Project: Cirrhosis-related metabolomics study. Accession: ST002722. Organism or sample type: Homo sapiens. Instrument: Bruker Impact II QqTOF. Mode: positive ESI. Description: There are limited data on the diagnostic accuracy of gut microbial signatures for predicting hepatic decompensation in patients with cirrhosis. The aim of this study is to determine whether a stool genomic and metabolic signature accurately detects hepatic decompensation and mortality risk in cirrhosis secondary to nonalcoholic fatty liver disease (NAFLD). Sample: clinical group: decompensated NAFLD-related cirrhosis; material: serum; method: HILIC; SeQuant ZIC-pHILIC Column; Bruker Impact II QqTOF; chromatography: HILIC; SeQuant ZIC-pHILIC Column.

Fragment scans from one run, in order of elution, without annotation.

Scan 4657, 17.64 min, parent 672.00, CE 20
105.00 13
187.00 22
254.99 12
269.01 100
270.01 6
351.01 13
419.00 19
433.01 66
434.02 8
501.00 28
502.00 4
515.02 59
516.02 8
583.01 7
597.02 12
665.01 8

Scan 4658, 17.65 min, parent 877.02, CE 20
269.01 43
351.01 10
419.00 9
433.01 75
434.02 10
501.00 27
515.02 100
516.02 13
583.01 17
597.02 34
598.02 9
665.01 15
679.02 35
747.01 13
761.02 21
829.02 19
843.04 19

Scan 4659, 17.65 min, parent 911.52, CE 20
269.00 24
419.00 21
433.01 64
434.02 13
501.00 47
515.02 100
516.03 13
583.01 34
597.02 36
665.01 24
679.03 15
747.02 16
761.03 21
829.02 20
843.03 14

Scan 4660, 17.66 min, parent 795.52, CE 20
187.00 14
254.99 6
269.01 75
270.01 9
351.01 17
419.00 16
433.01 81
434.02 12
501.00 30
515.02 100
516.02 16
517.02 9
583.01 13
597.02 39
598.03 6
665.01 16
679.02 22
747.01 10
761.03 11

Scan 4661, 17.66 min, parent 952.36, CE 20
269.01 42
433.01 65
515.02 100
516.02 20
597.02 49
679.02 35
761.03 33
843.03 29

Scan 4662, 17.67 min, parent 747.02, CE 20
187.00 12
254.99 25
269.01 100
270.01 9
336.99 6
351.01 27
419.00 57
420.00 8
433.01 84
434.02 12
501.00 48
515.02 61
516.02 9
583.01 55
584.01 8
597.02 32
665.01 23
679.03 9
747.01 39

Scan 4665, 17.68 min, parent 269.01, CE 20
105.00 100
187.00 11

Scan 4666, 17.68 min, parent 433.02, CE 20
105.00 100
187.00 59
269.01 61
270.01 4

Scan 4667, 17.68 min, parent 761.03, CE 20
105.00 5
187.00 10
269.01 86
270.01 6
351.01 17
433.01 100
434.02 10
515.02 91
516.02 15
517.02 4
597.02 65
598.02 11
679.02 25
680.03 6
761.03 35

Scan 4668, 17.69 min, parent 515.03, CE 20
105.00 50
187.00 77
188.01 3
269.01 100
270.01 6
351.01 9
433.01 31
434.02 3
515.02 8

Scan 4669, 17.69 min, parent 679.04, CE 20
105.00 6
187.00 15
269.01 100
270.01 7
351.01 18
433.01 56
434.02 6
515.02 82
516.02 11
597.02 13
679.03 24

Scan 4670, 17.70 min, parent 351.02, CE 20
105.00 100
187.00 38
269.01 20

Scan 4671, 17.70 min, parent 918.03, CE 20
269.01 44
351.01 9
419.00 11
433.01 62
501.00 21
515.02 100
516.02 16
583.01 11
597.02 36
665.01 11
679.02 33
761.03 19
829.02 18
843.03 26

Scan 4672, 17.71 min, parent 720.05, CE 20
105.00 8
187.00 22
269.01 100
270.01 9
351.01 19
433.01 85
434.02 11
435.02 4
515.02 100
516.02 16
597.02 29
598.03 4
679.02 20
680.02 3

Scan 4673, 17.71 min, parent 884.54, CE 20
187.00 7
269.01 37
351.01 12
433.01 52
434.01 8
515.02 100
516.02 13
597.02 47
598.03 9
679.02 38
680.03 6
761.03 25
762.03 6
843.03 24
844.03 7

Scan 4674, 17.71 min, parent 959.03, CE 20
269.00 28
433.01 51
501.00 23
515.02 100
516.02 15
597.02 47
665.01 22
679.02 36
761.03 29
829.01 18
843.03 26
911.01 15
925.05 23

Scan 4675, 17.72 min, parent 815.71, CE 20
269.00 100
433.01 86
515.02 94
516.02 16
597.02 41
679.02 24
761.04 16

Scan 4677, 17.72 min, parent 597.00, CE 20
105.00 16
187.00 32
269.01 100
270.01 6
351.01 6
433.01 38
434.02 4
515.02 29
516.02 4
597.02 6

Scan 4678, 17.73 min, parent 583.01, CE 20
105.00 15
172.98 4
187.00 29
254.99 31
269.01 100
270.01 6
336.99 4
351.01 7
419.00 33
433.01 30
434.02 3
501.00 26
502.01 4
515.02 12
583.01 4

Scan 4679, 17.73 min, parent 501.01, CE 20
105.00 54
172.99 9
187.00 70
188.01 4
254.99 38
255.99 3
269.01 100
270.01 8
336.99 7
351.01 9
419.00 28
420.00 3
433.01 22
501.00 6

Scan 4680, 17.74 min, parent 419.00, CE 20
90.98 8
105.00 100
172.99 11
187.00 47
254.99 26
269.01 46

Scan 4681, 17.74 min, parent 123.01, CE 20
81.04 100

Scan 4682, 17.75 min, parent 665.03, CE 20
105.00 7
187.00 14
254.99 27
269.01 100
270.01 8
271.01 4
337.00 5
351.01 16
419.00 32
433.01 47
434.01 5
501.00 75
502.01 9
515.02 46
516.02 6
583.01 9
665.01 23

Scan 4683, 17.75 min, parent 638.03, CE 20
105.00 16
187.00 27
269.01 100
270.01 7
351.01 10
433.01 59
434.02 7
515.02 51
516.02 7
597.02 16

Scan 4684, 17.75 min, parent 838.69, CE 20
187.00 3
269.01 29
351.01 11
433.01 52
434.02 4
501.00 4
515.02 100
516.02 9
597.02 22
665.01 3
679.03 33
680.02 5
761.03 12

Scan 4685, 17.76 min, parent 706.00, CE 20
105.00 10
187.00 22
254.99 11
269.00 100
351.01 14
419.00 14
433.01 69
434.02 10
501.00 19
515.02 52
516.01 10
583.00 10
597.02 12
679.03 12

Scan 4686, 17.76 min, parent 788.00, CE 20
187.00 16
254.99 13
269.01 81
270.01 14
433.01 62
501.00 26
515.02 100
516.02 17
597.02 31
679.02 19
761.02 13

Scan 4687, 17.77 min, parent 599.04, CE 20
105.00 17
187.00 33
269.01 100
270.01 7
351.01 6
433.01 40
434.02 5
515.02 30
516.02 4
597.02 5

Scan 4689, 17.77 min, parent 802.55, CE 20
105.00 4
187.00 8
269.00 57
270.01 5
351.01 12
433.01 81
434.02 7
515.02 100
516.02 15
597.02 40
598.02 7
679.02 28
680.03 5
761.03 17
762.03 3

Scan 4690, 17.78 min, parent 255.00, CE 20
90.98 24
105.00 100
172.99 5
187.00 5

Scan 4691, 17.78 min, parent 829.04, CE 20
187.00 9
254.99 10
269.00 48
351.01 15
419.00 31
433.01 65
501.00 70
515.02 100
516.02 11
583.00 18
597.02 15
665.01 37
679.02 18
747.01 10
829.02 54

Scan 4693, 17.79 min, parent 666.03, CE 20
105.00 8
187.00 14
254.99 23
269.01 100
270.01 5
336.99 6
351.01 15
419.00 27
433.01 33
434.02 4
501.00 51
502.01 8
515.02 39
516.02 5
583.01 8
597.02 4

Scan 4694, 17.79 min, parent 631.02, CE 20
105.00 16
187.00 25
254.99 14
269.01 100
270.01 6
351.01 12
419.00 15
433.01 46
434.02 5
501.00 15
515.02 32
516.01 4
583.01 8
597.02 10

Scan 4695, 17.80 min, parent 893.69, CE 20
269.00 70
433.01 65
515.01 100
597.03 27
679.03 38
843.03 23

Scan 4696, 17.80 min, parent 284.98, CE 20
105.00 100
120.97 90

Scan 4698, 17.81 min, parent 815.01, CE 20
269.01 79
433.01 71
515.02 100
597.02 38
679.02 26

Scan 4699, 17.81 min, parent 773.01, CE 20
269.01 95
433.01 100

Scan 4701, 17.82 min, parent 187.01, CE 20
105.00 100

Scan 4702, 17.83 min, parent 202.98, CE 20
105.00 100

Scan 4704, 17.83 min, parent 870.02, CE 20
269.01 58
419.00 18
433.01 74
501.00 23
515.02 100
597.02 19
679.03 25

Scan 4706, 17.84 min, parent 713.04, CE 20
105.00 10
187.00 17
254.99 10
269.01 100
270.01 8
351.01 13
419.00 14
433.01 63
434.01 6
501.00 25
515.02 66
516.02 7
583.01 9
597.02 14
665.01 6
679.02 8

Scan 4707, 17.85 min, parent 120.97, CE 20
81.04 100

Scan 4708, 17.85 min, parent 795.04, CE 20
187.00 16
269.01 79
351.01 23
419.00 27
433.01 88
434.02 13
501.00 48
515.02 100
516.02 21
583.01 16
597.02 30
665.01 16
679.02 33
761.03 14

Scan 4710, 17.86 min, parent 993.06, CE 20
433.01 58
501.00 33
515.02 100
597.02 36
665.01 48
679.03 57
747.01 27
829.01 43
843.04 26
993.03 48

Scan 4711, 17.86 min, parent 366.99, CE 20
105.00 70
120.97 100
187.00 26
202.98 58
269.01 19
284.98 48

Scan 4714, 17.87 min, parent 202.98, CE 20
105.00 100
120.97 25

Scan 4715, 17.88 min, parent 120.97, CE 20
81.04 100

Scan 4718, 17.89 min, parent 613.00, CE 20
120.97 30
202.97 32
269.01 38
284.98 100
433.01 18
448.99 72
530.99 38

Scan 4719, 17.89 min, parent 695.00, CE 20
269.01 64
284.98 100
366.99 26
433.02 46
448.99 35
515.02 32
530.99 80

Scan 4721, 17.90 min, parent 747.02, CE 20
105.00 9
187.00 14
254.99 24
269.01 100
336.99 8
351.01 18
419.00 41
433.01 88
434.02 9
501.00 48
515.02 51
516.02 8
583.01 49
597.02 26
665.01 16
747.01 25

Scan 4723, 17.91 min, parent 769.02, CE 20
269.01 85
284.98 46
433.01 88
448.99 45
515.02 100
530.99 66

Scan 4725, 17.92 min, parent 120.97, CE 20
81.04 100

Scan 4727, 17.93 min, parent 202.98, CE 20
105.00 100
120.97 66

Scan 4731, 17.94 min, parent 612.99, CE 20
120.97 17
187.00 6
202.98 25
269.01 28
284.98 100
285.98 8
286.98 5
366.98 9
433.01 9
448.99 65
449.99 7
515.02 10
530.99 26
612.99 7

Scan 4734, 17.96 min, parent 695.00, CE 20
269.00 40
284.98 90
285.98 9
286.98 9
366.98 19
433.01 25
448.99 57
515.02 23
530.99 100
532.00 17
612.99 16
695.00 20

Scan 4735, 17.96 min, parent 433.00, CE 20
105.00 100
187.00 59
269.01 68
270.01 4

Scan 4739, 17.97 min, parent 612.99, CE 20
120.97 19
136.95 5
187.00 7
202.98 29
269.01 29
284.98 100
285.98 8
286.98 10
366.99 9
433.01 10
448.99 65
449.99 6
450.99 7
515.02 11
530.99 32
531.99 7
532.99 5
612.99 8

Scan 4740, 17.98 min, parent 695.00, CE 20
202.98 9
269.01 39
284.98 100
285.99 8
286.98 9
366.98 26
433.01 19
448.99 54
449.99 7
515.02 17
530.99 99
531.99 12
532.99 7
612.99 10
695.00 20

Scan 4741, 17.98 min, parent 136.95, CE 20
81.04 100

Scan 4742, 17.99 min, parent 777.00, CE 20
269.01 28
284.98 81
366.98 24
433.01 29
448.99 100
450.98 14
515.02 35
530.99 56
531.99 13
612.99 66
695.00 21
777.00 40
